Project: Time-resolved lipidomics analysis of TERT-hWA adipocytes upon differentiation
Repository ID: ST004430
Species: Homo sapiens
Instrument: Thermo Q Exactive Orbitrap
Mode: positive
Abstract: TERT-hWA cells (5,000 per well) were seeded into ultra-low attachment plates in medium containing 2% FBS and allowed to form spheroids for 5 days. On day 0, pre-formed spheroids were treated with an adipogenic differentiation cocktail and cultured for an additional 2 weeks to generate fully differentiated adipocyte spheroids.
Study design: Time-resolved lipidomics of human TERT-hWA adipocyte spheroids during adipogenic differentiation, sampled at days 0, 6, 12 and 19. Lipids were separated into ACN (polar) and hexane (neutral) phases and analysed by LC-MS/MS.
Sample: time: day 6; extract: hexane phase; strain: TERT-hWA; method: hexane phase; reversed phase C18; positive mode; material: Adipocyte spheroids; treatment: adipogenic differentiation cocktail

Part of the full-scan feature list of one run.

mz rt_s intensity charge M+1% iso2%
675.6787 1340 1.6e7 1 49 13
680.6340 1340 2.0e6 1 49 13
1026.9969 1340 1.6e6 1 75 32
430.9144 1340 1.1e6 1 8 -
419.3162 1340 6.9e5 1 30 -
371.3161 1340 6.6e5 1 29 -
369.3279 1340 5.6e5 1 25 -
369.3328 1340 5.6e5 - - -
369.3765 1340 4.7e5 - - -
283.2635 1340 4.6e5 - - -
447.3475 1340 3.2e5 1 35 -
410.8568 1340 3.0e5 - - -
703.7098 1340 2.9e5 1 56 -
838.7866 1340 2.8e5 1 53 -
422.8823 1340 2.6e5 - - -
388.3427 1340 2.5e5 - - -
369.3520 1343 7.6e7 1 29 4
391.2848 1343 7.5e6 1 27 3
904.8337 1343 6.1e6 1 63 21
674.6724 1343 1.1e6 - - -
386.3784 1343 5.6e5 1 32 -
556.8607 1343 3.9e5 - - -
361.2225 1343 3.1e5 1 20 -
342.8691 1343 2.5e5 - - -
909.7891 1346 1.0e6 1 66 21
634.8770 1346 3.0e5 - - -
696.6076 1346 2.7e5 1 43 -
459.3030 1348 2.5e5 - - -
312.3628 1351 6.5e5 - - -
878.8184 1356 3.1e6 1 62 20
883.7738 1356 1.1e6 1 58 18
354.2855 1356 5.0e5 - - -
852.8030 1372 6.4e5 1 56 20
857.7584 1372 3.2e5 1 61 -
958.8814 1378 5.1e5 1 67 22
963.8369 1378 2.7e5 1 69 23
932.8657 1397 4.0e5 1 59 23
906.8516 1413 3.4e5 1 55 20
429.2410 1419 3.0e5 - - -
569.4342 1496 4.8e5 - - -
384.7727 1615 5.1e5 2 59 -
548.5048 1623 4.4e6 1 39 8
351.5781 1623 4.4e5 - - -
314.1471 1626 5.2e5 - - -
526.3623 1628 6.8e5 2 59 -
438.3796 1628 5.1e5 - - -
351.2436 1631 7.0e5 - - -
378.2492 1636 2.6e5 - - -
545.3401 1642 4.2e5 - - -
279.1594 1647 6.3e6 1 18 -
313.1437 1647 2.3e6 - - -
327.0784 1647 9.2e5 - - -
369.1255 1647 5.1e5 - - -
327.0084 1650 2.1e6 - - -
329.0054 1650 2.0e6 1 11 32
286.9586 1650 1.1e6 - - -
478.3901 1650 2.5e5 - - -
492.4057 1652 4.6e5 1 33 -
297.2426 1652 2.8e5 - - -
313.1929 1655 6.0e5 - - -
251.0471 1666 3.3e5 - - -
251.1856 1674 8.0e5 - - -
331.2027 1676 2.7e5 1 34 -
304.2486 1687 8.8e5 - - -
284.9615 1692 1.2e6 - - -
271.1461 1697 4.8e5 - - -
482.4060 1703 4.2e5 - - -
394.3533 1719 4.6e5 - - -
277.1286 1724 4.3e5 - - -
468.3903 1724 2.9e5 - - -
288.9556 1727 3.5e5 - - -
287.2220 1764 4.9e5 - - -
452.3953 1833 2.6e5 - - -
259.1908 1841 5.2e5 - - -
399.2299 1854 2.7e5 - - -
330.2196 1867 2.7e5 - - -
553.4601 1878 8.2e5 1 41 -
393.2982 1905 2.7e5 - - -
309.2040 1905 2.7e5 - - -
383.2046 1918 4.6e5 - - -
526.4324 1921 3.4e5 - - -
267.1723 1931 3.1e5 1 22 -
267.1958 1936 3.2e5 - - -
441.2983 1939 3.1e5 - - -
413.2668 1942 2.9e6 1 27 -
301.1414 1950 2.1e6 1 18 -
335.1257 1952 8.5e5 - - -
272.9417 1952 3.5e5 - - -
420.8856 1955 1.0e6 - - -
352.8979 1955 9.2e5 - - -
488.8733 1955 7.7e5 1 7 32
556.8608 1955 7.0e5 - - -
340.9292 1955 5.8e5 1 12 -
624.8482 1955 5.7e5 - - -
692.8357 1955 4.9e5 - - -
326.3784 1955 4.8e5 1 24 -
408.9169 1955 4.6e5 1 17 -
255.0591 1955 4.4e5 - - -
447.9048 1955 4.1e5 - - -
299.1106 1955 4.0e5 - - -
760.8231 1955 3.7e5 - - -
476.9046 1955 3.7e5 - - -
379.9171 1955 3.4e5 - - -
422.8824 1955 3.4e5 - - -
515.8926 1955 3.2e5 - - -
828.8103 1955 3.1e5 - - -
354.8948 1955 2.8e5 - - -
544.8922 1955 2.7e5 1 27 -
583.8800 1955 2.7e5 - - -
362.9266 1958 1.7e7 1 5 2
430.9144 1958 1.7e7 1 7 3
498.9019 1958 1.2e7 1 8 3
566.8895 1958 8.6e6 1 9 3
294.9393 1958 8.3e6 1 5 -
634.8769 1958 7.0e6 1 10 3
702.8643 1958 6.0e6 1 12 3
770.8518 1958 4.6e6 1 13 4
838.8392 1958 3.4e6 1 15 -
906.8267 1958 2.6e6 1 16 -
974.8142 1958 2.0e6 1 16 -
736.8581 1958 1.4e6 - - -
804.8454 1958 1.3e6 - - -
1042.8020 1958 1.3e6 1 15 -
872.8329 1958 1.2e6 - - -
668.8708 1958 1.2e6 - - -
273.1676 1958 1.1e6 1 10 -
1110.7897 1958 9.8e5 - - -
940.8206 1958 7.4e5 - - -
1178.7774 1958 6.6e5 - - -
1008.8082 1958 5.9e5 - - -
600.8834 1958 4.9e5 - - -
805.3469 1958 4.2e5 - - -
839.3410 1958 4.1e5 2 127 -
1076.7959 1958 4.0e5 - - -
771.3535 1958 3.7e5 - - -
703.3661 1958 3.5e5 - - -
259.1520 1958 2.9e5 - - -
737.3596 1958 2.9e5 - - -
257.1362 1958 2.6e5 - - -
284.3315 1958 2.6e5 1 23 -
765.8377 1958 2.5e5 - - -
446.8885 1961 8.7e5 - - -
378.9008 1961 8.0e5 - - -
514.8761 1961 6.3e5 - - -
310.9132 1961 5.0e5 - - -
368.8831 1961 4.6e5 - - -
300.8958 1961 4.3e5 - - -
582.8635 1961 3.9e5 - - -
650.8510 1961 3.6e5 - - -
436.8711 1961 3.6e5 - - -
324.2174 1961 3.1e5 1 27 -
504.8593 1961 3.0e5 - - -
718.8386 1961 2.9e5 - - -
873.3345 1961 2.5e5 - - -
